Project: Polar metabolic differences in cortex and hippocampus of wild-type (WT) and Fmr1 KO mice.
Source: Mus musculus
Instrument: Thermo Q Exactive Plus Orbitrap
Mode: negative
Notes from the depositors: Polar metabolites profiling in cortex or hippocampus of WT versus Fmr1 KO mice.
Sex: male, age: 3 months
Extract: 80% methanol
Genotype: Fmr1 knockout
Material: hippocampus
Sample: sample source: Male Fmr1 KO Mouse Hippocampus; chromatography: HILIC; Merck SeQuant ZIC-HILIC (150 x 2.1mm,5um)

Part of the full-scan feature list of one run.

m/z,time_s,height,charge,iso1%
214.144,123,9.9e5,-,-
188.951,123,9.6e5,-,-
828.727,123,8.5e5,3,158
611.042,124,4.7e6,1,7
621.544,124,4.3e6,1,10
610.791,124,3.3e6,2,80
611.544,124,1.6e6,-,-
622.046,124,1.6e6,-,-
581.184,124,1.1e6,1,22
479.301,124,8.4e5,-,-
931.495,125,1.3e7,2,101
101.944,125,3.1e6,-,-
727.036,125,1.3e6,3,108
106.040,139,3.8e6,-,-
213.963,139,8.8e5,1,7
180.033,148,1.6e6,-,-
83.024,159,1.2e6,-,-
109.039,159,1.0e6,-,-
132.056,159,1.0e6,1,8
106.040,161,5.3e6,1,6
107.035,161,1.8e6,1,3
145.051,161,8.5e5,-,-
708.350,170,1.5e7,3,109
717.693,170,2.5e6,3,110
707.678,171,1.1e6,3,107
98.948,174,8.4e5,-,-
614.537,178,3.1e6,1,7
614.287,178,2.7e6,2,83
615.039,178,1.1e6,1,3
125.034,184,2.5e6,-,-
121.040,187,1.5e7,1,7
190.054,187,1.1e6,1,12
121.028,188,3.1e6,1,8
176.038,200,9.6e5,1,9
107.035,229,1.7e6,-,-
133.991,231,2.8e6,1,3
94.979,236,9.7e5,-,-
603.784,237,1.1e6,2,80
107.035,239,1.8e6,-,-
111.019,240,2.4e6,-,-
604.035,240,1.3e6,2,41
135.043,240,1.0e6,-,-
94.979,247,1.1e6,-,-
134.046,248,8.0e7,1,5
107.035,248,1.9e6,-,-
93.033,248,1.7e6,-,-
266.089,248,1.6e6,1,11
533.187,249,3.3e6,1,24
192.033,250,2.5e6,1,8
541.172,250,2.4e6,1,23
135.043,250,1.5e6,1,5
103.039,253,8.8e5,-,-
107.035,257,2.1e6,1,5
121.040,257,1.3e6,-,-
103.039,258,8.4e5,-,-
145.051,258,8.2e5,-,-
87.007,263,2.1e6,-,-
121.040,264,1.0e6,-,-
218.103,279,1.7e7,1,10
110.975,279,6.2e6,1,1
112.050,281,1.4e6,1,5
121.039,287,9.8e5,-,-
164.071,291,1.0e7,1,10
89.023,291,3.6e6,-,-
166.017,293,2.9e7,1,4
243.062,293,5.0e6,1,9
410.088,293,1.5e6,-,-
94.979,293,1.1e6,-,-
495.118,293,9.4e5,1,21
487.132,295,1.4e6,-,-
111.019,296,2.1e7,1,5
89.023,297,2.6e7,-,-
181.050,297,5.9e6,1,10
196.028,297,1.1e6,-,-
106.040,299,5.6e6,1,6
107.035,299,2.1e6,-,-
132.056,299,1.4e6,1,9
109.039,299,1.1e6,-,-
83.024,299,1.0e6,-,-
121.039,299,9.5e5,-,-
145.051,299,9.4e5,-,-
89.023,304,1.4e8,-,-
178.017,304,2.0e7,1,5
94.979,304,1.2e6,-,-
341.080,306,2.7e6,1,13
130.086,310,4.4e6,-,-
94.979,313,1.1e6,-,-
103.039,313,9.1e5,-,-
89.023,314,2.3e8,-,-
91.039,314,1.0e6,-,-
135.030,316,1.7e7,1,6
189.057,316,5.9e6,-,-
106.040,316,3.3e6,-,-
188.060,316,1.4e6,1,11
187.048,316,1.2e6,-,-
146.081,316,1.2e6,-,-
92.024,316,9.5e5,-,-
88.996,318,8.3e5,-,-
89.023,321,3.9e8,1,4
160.061,321,1.2e6,-,-
130.086,324,9.9e6,-,-
89.020,324,3.1e6,-,-
89.014,324,1.0e6,-,-
89.029,324,9.7e5,-,-
89.023,328,5.0e8,1,3
187.041,330,9.1e7,1,7
186.045,330,2.3e7,1,8
89.023,331,5.4e8,1,3
87.007,331,2.3e6,-,-
71.012,331,9.4e5,-,-
221.012,333,2.9e6,1,6
89.019,334,1.1e6,-,-
132.056,337,1.1e6,-,-
89.023,340,2.6e8,-,-
106.040,341,4.1e6,-,-
94.979,341,1.7e6,-,-
107.035,341,1.5e6,-,-
152.001,341,1.4e6,-,-
92.024,341,9.4e5,1,5
217.082,342,2.3e6,-,-
221.012,343,6.3e6,-,-
268.071,344,8.2e5,-,-
135.030,345,1.8e7,-,-
237.091,345,1.7e6,-,-
267.074,347,6.8e7,1,11
535.155,347,3.6e6,1,23
169.017,347,1.9e6,1,6
128.034,350,7.9e6,1,6
330.069,350,1.0e6,1,13
92.024,350,1.0e6,-,-
106.040,351,6.2e6,1,6
107.035,351,1.9e6,-,-
94.979,351,1.5e6,-,-
145.051,351,9.0e5,-,-
89.023,352,6.2e7,-,-
148.043,354,2.6e6,-,-
203.082,358,7.7e6,1,12
106.040,359,3.5e6,-,-
146.045,359,1.6e6,-,-
107.035,359,1.2e6,1,5
129.018,362,8.6e5,-,-
187.072,364,5.7e6,1,8
89.023,365,4.7e7,-,-
129.018,368,1.1e6,-,-
146.045,369,4.4e6,1,5
89.023,375,3.3e7,-,-
129.018,375,1.1e6,-,-
242.078,375,5.8e6,-,-
119.034,377,2.6e6,-,-
189.040,377,2.2e6,1,8
106.040,380,2.4e6,-,-
79.956,380,1.0e6,-,-
163.060,381,1.3e6,-,-
124.990,382,4.6e7,1,2
89.023,382,3.2e7,-,-
185.021,382,7.2e6,1,5
106.980,382,8.9e5,-,-
94.979,384,3.8e6,-,-
79.956,384,1.0e6,-,-
106.040,387,2.5e6,-,-
163.060,387,1.4e6,1,7
130.086,390,1.9e6,-,-
243.062,390,1.6e6,1,10
107.035,391,8.8e5,-,-
116.070,398,6.2e6,1,6
784.151,398,9.2e5,1,30
76.969,398,8.8e5,-,-
89.023,400,3.1e7,-,-
173.056,400,1.4e6,-,-
187.097,401,8.4e5,-,-
151.025,402,9.6e6,1,6
130.086,402,1.5e6,-,-
89.023,404,2.6e7,-,-
106.040,405,2.3e6,-,-
282.084,410,5.6e6,1,11
191.019,411,3.1e6,1,6
93.033,413,1.6e6,-,-
114.055,414,4.1e6,1,6
129.018,414,4.0e6,-,-
89.023,420,2.4e7,-,-
180.066,423,1.3e7,1,10
106.040,423,2.3e6,-,-
142.998,424,1.3e6,1,7
173.008,424,1.1e6,1,7
151.060,424,9.8e5,-,-
149.044,424,9.4e5,1,6
341.172,424,8.4e5,1,16
94.979,425,2.3e6,-,-
89.023,427,2.2e7,1,3
179.055,430,9.1e5,-,-
89.023,433,2.0e7,1,3
101.023,433,1.7e6,1,4
383.114,433,1.1e6,1,15
173.092,435,1.5e6,1,9
135.029,441,2.2e7,1,4
279.053,444,1.3e6,-,-
106.040,447,1.8e6,-,-
111.019,447,1.4e6,-,-
134.046,447,1.1e6,1,6
572.080,448,2.4e7,1,19
